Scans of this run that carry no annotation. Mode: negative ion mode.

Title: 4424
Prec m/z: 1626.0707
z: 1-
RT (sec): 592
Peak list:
<283.264, 100.0>, <241.012, 66.7>, <885.553, 45.7>, <303.233, 45.0>, <886.554, 42.9>, <152.995, 33.0>, <284.267, 19.6>, <223.002, 17.9>, <304.237, 15.8>, <419.258, 13.5>,
<242.013, 6.2>, <350.741, 5.5>, <712.905, 5.5>, <581.305, 5.5>, <698.848, 5.4>, <465.148, 4.9>, <371.025, 4.5>, <725.525, 4.3>
END

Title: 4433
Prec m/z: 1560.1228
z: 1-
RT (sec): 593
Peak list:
<279.233, 100.0>, <255.233, 37.2>, <742.541, 17.9>, <302.240, 4.1>, <710.847, 2.9>, <480.309, 2.6>, <224.070, 2.5>, <1243.929, 2.5>, <1433.506, 2.4>, <391.858, 2.3>,
<665.886, 2.2>, <109.132, 2.2>, <432.552, 2.2>, <522.141, 2.1>, <549.059, 2.0>, <339.512, 1.8>, <147.179, 1.8>
END

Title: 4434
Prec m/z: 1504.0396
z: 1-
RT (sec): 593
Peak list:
<303.233, 100.0>, <255.233, 38.8>, <281.249, 34.0>, <259.243, 8.3>, <738.508, 6.8>, <764.526, 6.6>, <140.011, 6.5>, <196.037, 4.7>, <329.249, 4.4>, <452.279, 3.7>,
<478.294, 2.5>, <205.196, 2.0>, <711.242, 1.3>
END

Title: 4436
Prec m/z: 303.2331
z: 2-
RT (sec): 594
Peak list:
<303.233, 100.0>, <259.243, 10.2>, <59.013, 8.8>, <217.114, 3.2>, <205.196, 3.0>, <257.021, 1.8>, <60.713, 1.1>, <262.992, 1.1>, <157.118, 0.9>, <155.381, 0.8>,
<88.990, 0.8>
END

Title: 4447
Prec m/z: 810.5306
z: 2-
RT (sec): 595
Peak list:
<283.265, 100.0>, <152.995, 43.8>, <78.958, 36.6>, <303.233, 14.8>, <419.257, 13.6>, <218.820, 12.0>, <437.269, 6.2>, <60.652, 5.5>, <641.333, 5.3>, <482.046, 5.1>,
<819.333, 4.3>, <83.810, 3.7>, <90.685, 3.6>
END

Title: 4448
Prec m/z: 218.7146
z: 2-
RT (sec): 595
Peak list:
<198.981, 100.0>, <60.649, 98.0>, <198.999, 97.0>, <89.283, 58.9>, <121.105, 55.5>, <90.488, 54.1>, <64.195, 52.0>, <213.309, 50.5>, <123.088, 49.2>, <117.775, 48.9>
END

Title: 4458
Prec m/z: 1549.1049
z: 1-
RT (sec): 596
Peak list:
<303.233, 100.0>, <281.249, 50.1>, <304.236, 30.7>, <255.233, 20.2>, <282.253, 11.1>, <140.010, 10.0>, <259.243, 8.9>, <329.250, 8.6>, <764.528, 7.0>, <196.038, 6.8>,
<256.237, 6.2>, <765.527, 6.0>, <478.294, 5.5>, <281.283, 3.2>, <739.514, 3.1>, <738.522, 2.7>, <1434.209, 2.2>, <784.317, 2.2>
END

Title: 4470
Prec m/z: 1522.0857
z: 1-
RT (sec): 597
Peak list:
<303.233, 100.0>, <281.249, 55.7>, <255.233, 14.9>, <764.526, 9.7>, <259.243, 7.1>, <140.011, 6.3>, <478.293, 5.7>, <738.503, 4.3>, <196.037, 3.3>, <329.250, 2.6>,
<1185.647, 2.2>, <205.198, 2.1>, <108.805, 1.9>, <330.746, 1.8>, <132.834, 1.8>, <133.132, 1.8>, <109.750, 1.7>, <122.001, 1.7>
END

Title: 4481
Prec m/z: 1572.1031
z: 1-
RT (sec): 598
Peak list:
<303.233, 100.0>, <281.249, 65.6>, <283.265, 13.6>, <764.520, 11.9>, <255.232, 9.6>, <259.242, 9.6>, <478.294, 6.6>, <140.011, 6.2>, <196.037, 5.3>, <152.995, 5.3>,
<284.268, 3.6>, <327.234, 3.6>, <329.247, 3.5>, <419.253, 3.0>, <900.100, 2.8>, <889.687, 2.7>, <112.017, 2.3>, <134.607, 2.1>
END

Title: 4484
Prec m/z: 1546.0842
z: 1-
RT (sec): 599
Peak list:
<303.233, 100.0>, <255.233, 68.9>, <281.250, 27.3>, <327.233, 14.8>, <738.508, 12.8>, <302.237, 11.0>, <259.243, 7.7>, <140.011, 7.0>, <764.521, 6.8>, <711.340, 6.2>,
<196.037, 5.0>, <721.647, 4.0>, <452.284, 4.0>, <637.737, 3.9>, <111.348, 3.5>, <385.421, 3.5>, <471.127, 3.4>, <134.812, 3.4>
END

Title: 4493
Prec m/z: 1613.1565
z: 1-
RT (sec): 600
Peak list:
<305.249, 100.0>, <255.233, 47.1>, <306.252, 21.0>, <279.233, 19.0>, <768.556, 15.9>, <769.564, 13.5>, <256.236, 12.5>, <281.250, 6.4>, <280.237, 6.0>, <168.042, 4.5>,
<480.310, 3.9>, <224.069, 3.5>, <255.262, 3.4>, <255.203, 2.6>, <392.976, 2.1>, <919.247, 1.9>, <711.882, 1.8>, <149.054, 1.8>
END

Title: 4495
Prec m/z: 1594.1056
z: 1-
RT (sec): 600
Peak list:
<283.264, 100.0>, <152.995, 40.5>, <419.257, 24.8>, <723.497, 19.3>, <303.233, 18.3>, <437.267, 10.0>, <439.227, 3.6>, <810.532, 3.2>, <284.267, 1.7>, <419.321, 1.4>,
<303.196, 1.2>, <305.250, 1.2>, <259.244, 1.0>, <709.717, 1.0>
END

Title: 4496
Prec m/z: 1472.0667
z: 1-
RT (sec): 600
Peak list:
<279.233, 100.0>, <255.233, 39.4>, <714.508, 10.9>, <140.011, 3.6>, <196.037, 2.5>, <452.278, 2.0>, <709.797, 1.3>, <1307.481, 1.0>
END

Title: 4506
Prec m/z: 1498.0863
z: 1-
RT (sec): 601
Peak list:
<279.233, 100.0>, <255.233, 36.9>, <714.508, 10.3>, <140.011, 3.5>, <196.038, 3.5>, <452.278, 3.4>, <281.248, 2.3>, <255.203, 1.9>
END

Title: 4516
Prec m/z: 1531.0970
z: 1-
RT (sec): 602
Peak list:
<327.233, 100.0>, <281.249, 39.0>, <436.282, 38.3>, <283.240, 36.5>, <328.239, 29.9>, <747.517, 25.3>, <303.234, 22.7>, <255.234, 22.2>, <196.038, 17.9>, <140.011, 15.5>,
<307.265, 15.2>, <746.515, 14.2>, <218.561, 13.8>, <279.234, 13.2>, <418.274, 12.6>, <152.995, 9.3>, <239.240, 7.4>, <1241.153, 6.4>
END

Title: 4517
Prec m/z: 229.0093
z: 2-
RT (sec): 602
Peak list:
<229.009, 100.0>, <230.012, 2.5>
END

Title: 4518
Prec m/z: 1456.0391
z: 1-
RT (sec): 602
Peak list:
<279.233, 100.0>, <281.249, 20.6>, <255.233, 19.4>, <740.522, 5.1>, <714.509, 3.6>, <140.011, 3.0>, <196.038, 2.8>, <810.390, 1.2>, <207.195, 1.2>, <152.146, 1.1>
END

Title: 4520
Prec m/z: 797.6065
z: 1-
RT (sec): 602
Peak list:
<288.292, 100.0>, <241.217, 45.1>, <60.996, 9.6>, <737.573, 7.7>, <306.248, 5.6>, <303.232, 5.3>, <299.004, 5.0>, <328.374, 4.5>, <281.247, 4.4>, <126.084, 4.2>,
<168.041, 4.1>, <56.945, 3.8>
END

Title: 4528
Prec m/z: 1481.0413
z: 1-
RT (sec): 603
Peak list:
<279.233, 100.0>, <255.233, 38.7>, <303.233, 36.7>, <281.249, 32.2>, <280.237, 27.7>, <304.236, 11.8>, <256.236, 10.5>, <302.189, 6.4>, <282.252, 6.2>, <140.011, 5.7>,
<196.039, 5.5>, <714.508, 4.0>, <715.518, 3.2>, <452.279, 3.2>, <259.243, 2.9>, <765.522, 2.8>, <764.523, 2.6>, <818.366, 2.4>
END

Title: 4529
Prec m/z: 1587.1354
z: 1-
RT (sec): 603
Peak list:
<279.233, 100.0>, <255.233, 80.5>, <305.248, 76.3>, <214.942, 34.0>, <280.237, 32.6>, <214.915, 26.7>, <256.238, 17.2>, <743.549, 16.8>, <306.251, 15.4>, <742.535, 13.6>,
<283.264, 11.5>, <269.249, 11.2>, <769.552, 11.0>, <768.552, 9.5>, <152.995, 9.4>, <327.234, 8.6>, <284.267, 8.6>, <1364.265, 8.4>
END

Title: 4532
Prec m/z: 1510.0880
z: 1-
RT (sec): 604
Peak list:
<279.233, 100.0>, <255.233, 36.4>, <714.507, 9.4>, <140.011, 3.0>, <452.280, 2.8>, <303.232, 2.4>, <196.038, 2.4>, <434.265, 1.3>, <281.249, 1.2>, <280.235, 1.0>
END

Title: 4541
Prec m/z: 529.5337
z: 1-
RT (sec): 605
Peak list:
<266.249, 100.0>, <223.206, 34.9>, <244.266, 31.2>, <529.533, 24.7>, <240.233, 20.7>, <282.245, 17.2>, <270.282, 14.9>, <241.217, 12.5>, <481.513, 7.5>, <499.523, 5.8>,
<239.238, 5.6>, <497.504, 5.3>, <273.293, 4.8>, <275.309, 3.8>, <61.001, 2.9>, <60.998, 1.8>, <247.074, 1.8>, <130.886, 1.8>
END

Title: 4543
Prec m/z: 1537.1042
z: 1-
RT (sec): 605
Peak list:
<279.233, 100.0>, <281.249, 38.3>, <280.236, 22.4>, <282.251, 7.3>, <740.526, 6.2>, <741.525, 5.9>, <140.011, 4.3>, <196.037, 3.1>, <478.293, 3.0>, <255.234, 2.7>,
<303.232, 2.1>, <161.903, 1.2>, <842.484, 1.1>, <513.572, 1.1>, <271.223, 1.1>, <124.269, 1.1>, <219.559, 1.0>, <479.285, 1.0>
END

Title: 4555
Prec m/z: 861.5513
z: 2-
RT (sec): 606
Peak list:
<861.556, 100.0>, <279.233, 93.2>, <283.264, 88.8>, <241.012, 49.6>, <152.995, 24.7>, <302.190, 18.0>, <581.310, 15.8>, <419.258, 15.0>, <223.002, 13.2>, <359.981, 7.0>,
<434.029, 7.0>, <817.372, 6.4>, <119.448, 6.4>, <143.664, 6.1>, <347.017, 6.0>
END

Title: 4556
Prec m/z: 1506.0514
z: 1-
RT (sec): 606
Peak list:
<279.233, 100.0>, <281.249, 39.4>, <283.265, 25.1>, <301.218, 22.8>, <303.233, 19.2>, <140.011, 8.4>, <280.237, 6.1>, <764.519, 6.1>, <740.524, 6.1>, <255.233, 5.7>,
<196.037, 5.4>, <279.199, 5.1>, <257.228, 4.5>, <710.974, 3.7>, <1459.350, 3.0>, <478.295, 2.9>, <222.091, 2.8>, <884.455, 2.7>
END

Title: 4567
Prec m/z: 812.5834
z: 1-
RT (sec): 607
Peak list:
<284.268, 100.0>, <152.995, 95.0>, <283.264, 77.1>, <303.232, 73.7>, <78.958, 66.6>, <285.271, 25.2>, <421.262, 17.8>, <305.240, 17.6>, <60.998, 14.9>, <420.262, 14.6>,
<127.092, 14.3>, <126.983, 12.1>, <179.876, 12.0>, <209.992, 11.6>
END

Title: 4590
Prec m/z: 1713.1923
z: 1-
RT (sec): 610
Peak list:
<283.268, 100.0>, <327.234, 80.8>, <818.572, 30.3>, <819.573, 21.4>, <328.237, 17.5>, <284.273, 15.8>, <508.342, 11.6>, <229.197, 7.9>, <168.043, 6.6>, <224.069, 6.5>,
<302.235, 5.2>, <509.352, 4.0>, <230.199, 3.3>, <1399.733, 3.1>, <344.324, 3.0>, <1246.833, 3.0>, <172.252, 2.9>, <156.135, 2.8>
END

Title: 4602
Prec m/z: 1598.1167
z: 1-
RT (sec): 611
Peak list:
<329.249, 100.0>, <255.233, 93.8>, <283.264, 52.0>, <301.217, 51.3>, <764.521, 28.6>, <303.233, 25.8>, <285.259, 21.5>, <281.250, 17.3>, <452.279, 17.2>, <140.011, 13.4>,
<196.038, 11.7>, <302.183, 8.6>, <257.229, 7.4>, <508.598, 5.2>, <194.257, 5.0>
END

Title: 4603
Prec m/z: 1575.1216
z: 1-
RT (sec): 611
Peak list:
<279.233, 100.0>, <305.249, 62.1>, <281.249, 40.5>, <255.233, 33.7>, <280.236, 20.2>, <306.252, 18.2>, <740.523, 10.8>, <741.527, 9.2>, <282.252, 8.8>, <256.237, 8.3>,
<140.011, 7.0>, <196.038, 5.5>, <452.277, 3.3>, <302.188, 2.8>, <478.295, 2.1>, <811.729, 1.6>, <329.250, 1.6>, <277.220, 1.6>
END

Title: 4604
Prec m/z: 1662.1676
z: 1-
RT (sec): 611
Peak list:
<283.266, 100.0>, <277.217, 73.7>, <327.233, 51.8>, <305.249, 41.6>, <818.572, 29.6>, <768.555, 28.9>, <255.233, 22.0>, <279.233, 14.9>, <508.344, 10.9>, <168.042, 10.4>,
<224.068, 8.5>, <713.335, 6.9>, <303.234, 6.9>, <918.354, 6.1>, <403.437, 5.8>, <281.248, 5.2>, <136.335, 5.2>, <1086.241, 4.9>
END

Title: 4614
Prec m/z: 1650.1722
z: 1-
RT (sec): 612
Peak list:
<279.233, 100.0>, <283.268, 41.5>, <269.249, 41.2>, <327.233, 35.8>, <756.556, 19.7>, <818.572, 17.5>, <508.340, 7.2>, <168.042, 6.2>, <494.325, 5.2>, <224.069, 4.7>,
<281.250, 2.2>, <229.195, 2.0>, <504.207, 1.6>, <152.995, 1.6>, <228.817, 1.4>, <164.541, 1.4>, <146.471, 1.4>, <263.603, 1.4>
END

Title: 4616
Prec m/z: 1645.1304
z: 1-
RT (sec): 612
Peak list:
<283.265, 100.0>, <152.995, 43.7>, <284.268, 23.4>, <419.257, 22.3>, <303.233, 15.2>, <723.497, 12.0>, <724.503, 9.2>, <437.270, 9.0>, <420.261, 6.3>, <302.238, 4.2>,
<439.227, 4.1>, <305.248, 2.3>, <304.237, 2.3>, <1484.873, 1.9>, <811.538, 1.9>, <392.272, 1.4>, <150.955, 1.4>, <118.011, 1.3>
END

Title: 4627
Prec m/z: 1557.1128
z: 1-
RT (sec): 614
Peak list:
<303.233, 100.0>, <304.237, 25.6>, <436.284, 16.6>, <722.513, 9.3>, <259.243, 7.2>, <723.513, 6.4>, <418.274, 6.2>, <140.011, 5.7>, <196.038, 5.3>, <239.238, 3.8>,
<437.288, 3.8>, <302.236, 3.2>, <260.247, 3.1>, <460.936, 1.8>, <503.499, 1.8>, <420.690, 1.8>, <967.610, 1.8>, <1002.676, 1.7>
END

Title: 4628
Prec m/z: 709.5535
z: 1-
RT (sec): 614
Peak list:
<288.293, 100.0>, <241.218, 37.0>, <60.997, 4.0>, <140.011, 3.4>, <196.038, 3.4>, <78.958, 3.1>, <313.856, 1.8>, <253.139, 1.8>, <71.907, 1.5>
END

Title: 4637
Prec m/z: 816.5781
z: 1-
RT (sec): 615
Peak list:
<279.233, 100.0>, <269.249, 42.2>, <302.237, 25.7>, <61.004, 12.7>, <61.008, 11.4>, <711.263, 8.8>, <60.004, 7.1>, <759.985, 6.7>, <193.786, 6.3>, <175.040, 6.1>,
<93.880, 5.7>
END

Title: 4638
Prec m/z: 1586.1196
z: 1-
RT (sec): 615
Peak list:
<303.233, 100.0>, <269.249, 64.5>, <752.525, 13.9>, <259.242, 9.3>, <466.293, 9.1>, <140.011, 6.2>, <196.038, 4.7>, <302.190, 4.0>, <205.197, 2.9>, <304.237, 2.0>,
<711.326, 1.8>, <283.263, 1.8>, <329.249, 1.7>, <141.804, 1.4>, <166.869, 1.2>, <180.736, 1.2>, <124.657, 1.2>, <256.269, 1.1>
END

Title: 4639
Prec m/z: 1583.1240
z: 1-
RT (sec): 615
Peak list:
<303.233, 100.0>, <329.249, 77.8>, <304.236, 24.7>, <330.253, 21.0>, <748.526, 15.9>, <462.299, 14.6>, <749.532, 13.6>, <436.282, 13.4>, <283.265, 12.2>, <218.563, 9.2>,
<285.258, 9.2>, <196.037, 8.1>, <140.011, 7.9>, <444.287, 6.7>, <418.271, 6.4>, <152.995, 6.0>, <1323.343, 5.0>, <419.264, 4.5>
END

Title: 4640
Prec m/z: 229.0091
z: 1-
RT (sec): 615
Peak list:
<229.009, 100.0>
END

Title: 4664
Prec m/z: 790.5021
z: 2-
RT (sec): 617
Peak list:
<303.232, 100.0>, <283.266, 91.3>, <327.235, 46.6>, <60.997, 44.5>, <281.246, 41.6>, <78.958, 40.3>, <329.248, 38.1>, <140.011, 27.6>, <255.233, 24.3>, <703.558, 20.8>,
<127.973, 20.6>, <88.224, 19.7>, <341.416, 19.7>, <184.491, 19.2>, <66.252, 19.2>, <59.013, 19.1>, <173.914, 16.8>
END

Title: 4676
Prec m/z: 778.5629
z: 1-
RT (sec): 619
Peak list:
<255.233, 100.0>, <303.234, 22.7>, <295.265, 17.0>, <329.246, 13.8>, <302.192, 10.9>, <60.998, 10.3>, <269.247, 9.6>, <60.995, 9.5>, <78.958, 8.5>, <196.038, 8.1>,
<132.069, 6.4>, <304.806, 5.9>
END

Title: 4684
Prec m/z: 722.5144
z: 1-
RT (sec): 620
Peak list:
<303.232, 100.0>, <140.011, 17.6>, <78.958, 15.2>, <61.001, 14.7>, <436.281, 11.7>, <259.245, 11.5>, <368.334, 11.2>, <197.775, 11.1>, <408.491, 10.6>, <352.430, 10.4>,
<220.143, 9.9>, <173.175, 9.3>, <102.113, 9.2>
END

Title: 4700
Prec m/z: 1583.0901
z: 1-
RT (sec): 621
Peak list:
<283.268, 100.0>, <327.233, 70.9>, <284.272, 24.5>, <328.237, 20.8>, <140.012, 14.3>, <196.038, 13.4>, <480.310, 10.3>, <790.540, 9.7>, <791.542, 7.9>, <229.196, 6.7>,
<711.348, 4.3>, <987.440, 3.5>, <251.969, 3.4>, <200.951, 3.1>, <653.620, 3.0>, <495.333, 3.0>, <146.962, 2.9>, <118.772, 2.7>
END

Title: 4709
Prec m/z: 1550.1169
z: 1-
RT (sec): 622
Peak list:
<283.268, 100.0>, <327.233, 87.4>, <790.544, 27.2>, <480.310, 18.9>, <140.011, 13.0>, <283.235, 9.7>, <196.038, 9.6>, <302.237, 8.4>, <229.196, 8.2>, <711.636, 4.5>,
<279.232, 4.0>, <111.278, 2.4>
END

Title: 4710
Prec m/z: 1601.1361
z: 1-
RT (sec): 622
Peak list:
<283.268, 100.0>, <327.233, 65.3>, <284.272, 19.3>, <328.237, 18.5>, <480.306, 13.6>, <791.540, 12.5>, <790.541, 11.5>, <140.011, 10.1>, <196.038, 9.8>, <229.197, 4.7>,
<283.235, 4.6>, <481.313, 4.4>, <992.120, 3.2>, <470.677, 3.0>, <996.257, 2.9>, <938.805, 2.8>, <702.814, 2.6>, <783.727, 2.5>
END

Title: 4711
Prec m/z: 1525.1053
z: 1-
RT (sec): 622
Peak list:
<283.267, 100.0>, <327.233, 69.3>, <328.237, 23.1>, <284.273, 20.5>, <790.541, 14.2>, <140.011, 12.0>, <791.536, 11.8>, <480.312, 10.9>, <196.038, 8.5>, <712.060, 5.1>,
<229.198, 4.6>, <1122.423, 4.2>, <310.884, 4.0>, <279.233, 3.8>, <172.415, 3.8>, <158.340, 3.7>, <137.728, 3.7>, <274.661, 3.7>
END

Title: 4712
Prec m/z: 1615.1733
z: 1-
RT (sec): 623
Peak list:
<281.249, 100.0>, <303.233, 68.5>, <255.233, 52.8>, <283.264, 43.3>, <282.252, 20.5>, <304.237, 20.0>, <745.560, 13.2>, <744.553, 12.3>, <794.573, 11.2>, <795.571, 8.7>,
<256.237, 8.2>, <284.267, 7.8>, <168.042, 7.2>, <302.185, 6.1>, <224.070, 4.7>, <259.244, 4.1>, <712.015, 4.1>, <508.341, 3.5>
END

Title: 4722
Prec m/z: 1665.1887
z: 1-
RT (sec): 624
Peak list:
<303.233, 100.0>, <283.265, 65.3>, <304.236, 20.3>, <794.569, 18.9>, <795.578, 15.0>, <284.268, 13.6>, <508.337, 7.6>, <259.244, 6.7>, <224.069, 5.3>, <168.043, 5.2>,
<711.323, 2.3>, <486.441, 1.6>, <509.341, 1.6>, <263.429, 1.6>
END

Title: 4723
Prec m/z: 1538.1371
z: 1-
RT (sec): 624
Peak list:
<255.233, 100.0>, <281.249, 57.3>, <279.233, 15.6>, <744.556, 14.6>, <718.538, 13.4>, <269.250, 5.1>, <168.043, 2.6>, <480.314, 2.2>, <615.952, 1.9>, <685.805, 1.8>,
<728.526, 1.6>, <331.975, 1.6>, <108.949, 1.5>, <224.070, 1.5>, <185.390, 1.5>, <124.347, 1.4>
END

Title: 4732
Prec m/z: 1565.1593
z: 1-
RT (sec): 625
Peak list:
<281.249, 100.0>, <255.233, 43.1>, <282.253, 21.8>, <744.558, 12.6>, <745.558, 11.4>, <256.237, 8.4>, <480.312, 3.1>, <168.044, 2.8>, <224.070, 2.1>, <712.363, 1.5>,
<119.838, 1.2>, <346.531, 1.1>, <173.574, 1.1>, <453.788, 1.1>
END

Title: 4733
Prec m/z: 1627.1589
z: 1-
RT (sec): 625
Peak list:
<327.233, 100.0>, <283.270, 91.6>, <309.280, 39.6>, <328.237, 26.2>, <284.271, 16.6>, <480.311, 15.8>, <196.038, 13.4>, <791.541, 13.3>, <140.011, 13.0>, <310.286, 12.3>,
<790.537, 11.3>, <712.431, 10.7>, <229.197, 10.1>, <1574.841, 6.6>, <139.167, 5.9>, <122.001, 5.9>, <354.028, 5.9>, <173.621, 5.4>
END

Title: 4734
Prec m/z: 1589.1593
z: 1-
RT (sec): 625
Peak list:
<255.233, 100.0>, <303.233, 42.6>, <283.266, 35.2>, <256.236, 19.9>, <304.239, 11.3>, <718.540, 10.9>, <795.577, 10.2>, <719.538, 7.8>, <794.570, 6.8>, <284.268, 6.5>,
<168.043, 6.1>, <255.203, 5.3>, <259.244, 4.8>, <713.091, 4.6>, <224.069, 3.5>, <508.346, 3.5>, <956.655, 3.2>, <480.316, 3.1>
END

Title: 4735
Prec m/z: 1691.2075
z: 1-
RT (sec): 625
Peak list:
<303.233, 100.0>, <283.264, 81.6>, <329.250, 37.7>, <304.237, 25.3>, <309.281, 19.8>, <284.268, 17.9>, <794.564, 14.8>, <820.586, 13.9>, <821.589, 12.5>, <795.571, 11.6>,
<168.043, 9.0>, <330.253, 6.8>, <259.243, 6.8>, <508.338, 6.7>, <224.070, 5.7>, <302.193, 5.0>, <283.299, 4.5>, <196.286, 2.7>
END

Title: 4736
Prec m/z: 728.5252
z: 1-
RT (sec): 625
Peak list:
<279.233, 100.0>, <269.249, 39.8>, <60.996, 8.1>, <302.241, 5.7>, <140.011, 4.2>, <78.958, 4.1>, <196.037, 4.1>, <333.259, 3.5>, <629.579, 3.4>, <703.123, 3.3>,
<149.876, 3.1>, <93.001, 3.1>
END

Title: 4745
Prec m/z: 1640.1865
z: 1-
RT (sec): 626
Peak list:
<281.249, 100.0>, <303.233, 47.2>, <283.265, 43.2>, <279.232, 16.4>, <770.571, 13.1>, <255.233, 12.7>, <794.569, 11.8>, <329.249, 8.1>, <508.340, 5.9>, <168.042, 5.7>,
<744.552, 5.6>, <218.563, 4.8>, <307.266, 4.7>, <309.279, 3.8>, <820.589, 3.6>, <259.243, 3.3>, <488.310, 2.9>, <990.384, 2.7>
END

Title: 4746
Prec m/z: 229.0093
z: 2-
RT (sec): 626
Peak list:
<229.009, 100.0>, <230.012, 2.5>
END

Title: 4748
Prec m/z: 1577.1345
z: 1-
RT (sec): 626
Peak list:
<331.264, 100.0>, <283.266, 95.1>, <255.233, 64.1>, <327.233, 46.2>, <303.233, 38.7>, <332.266, 25.6>, <140.011, 17.7>, <284.268, 17.1>, <196.037, 17.0>, <328.238, 14.2>,
<767.542, 13.5>, <480.313, 11.4>, <304.238, 10.8>, <766.534, 10.0>, <256.237, 10.0>, <281.247, 9.5>, <791.543, 9.3>, <790.544, 8.7>
END

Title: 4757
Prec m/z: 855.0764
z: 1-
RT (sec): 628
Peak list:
<303.233, 100.0>, <283.264, 57.8>, <60.999, 14.1>, <304.239, 13.7>, <60.995, 10.8>, <508.344, 10.7>, <360.380, 9.8>, <78.958, 9.8>, <473.452, 9.5>, <144.914, 9.4>,
<170.009, 7.8>
END

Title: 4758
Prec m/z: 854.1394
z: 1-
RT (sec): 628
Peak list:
<303.234, 100.0>, <283.265, 84.2>, <60.999, 33.4>, <78.958, 16.1>, <495.098, 15.4>, <118.001, 14.5>, <105.117, 14.0>, <218.081, 12.5>, <229.267, 12.5>, <228.067, 12.1>
END

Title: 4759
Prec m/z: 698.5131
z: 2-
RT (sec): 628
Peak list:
<279.233, 100.0>, <255.233, 10.3>, <78.958, 6.2>, <302.193, 6.1>, <61.000, 5.6>, <196.039, 4.7>, <147.049, 3.0>, <140.011, 3.0>, <61.003, 2.9>, <79.802, 2.8>,
<55.583, 2.8>, <190.877, 2.6>, <374.839, 2.6>
END

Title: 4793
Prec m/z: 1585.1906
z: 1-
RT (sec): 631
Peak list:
<715.578, 100.0>, <168.043, 61.4>, <303.233, 12.3>, <794.569, 12.2>, <283.264, 9.2>, <608.550, 8.9>, <711.789, 8.7>, <114.204, 8.6>, <117.445, 7.8>
END

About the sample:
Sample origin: Mus musculus
Acquired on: Thermo Q Exactive HF-X Orbitrap
Genotype: wild type
Extract: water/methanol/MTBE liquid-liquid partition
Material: liver
Strain: C57BL/6J
Method: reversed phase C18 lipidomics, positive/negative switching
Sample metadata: experimental factor(s): p53 +/+
Data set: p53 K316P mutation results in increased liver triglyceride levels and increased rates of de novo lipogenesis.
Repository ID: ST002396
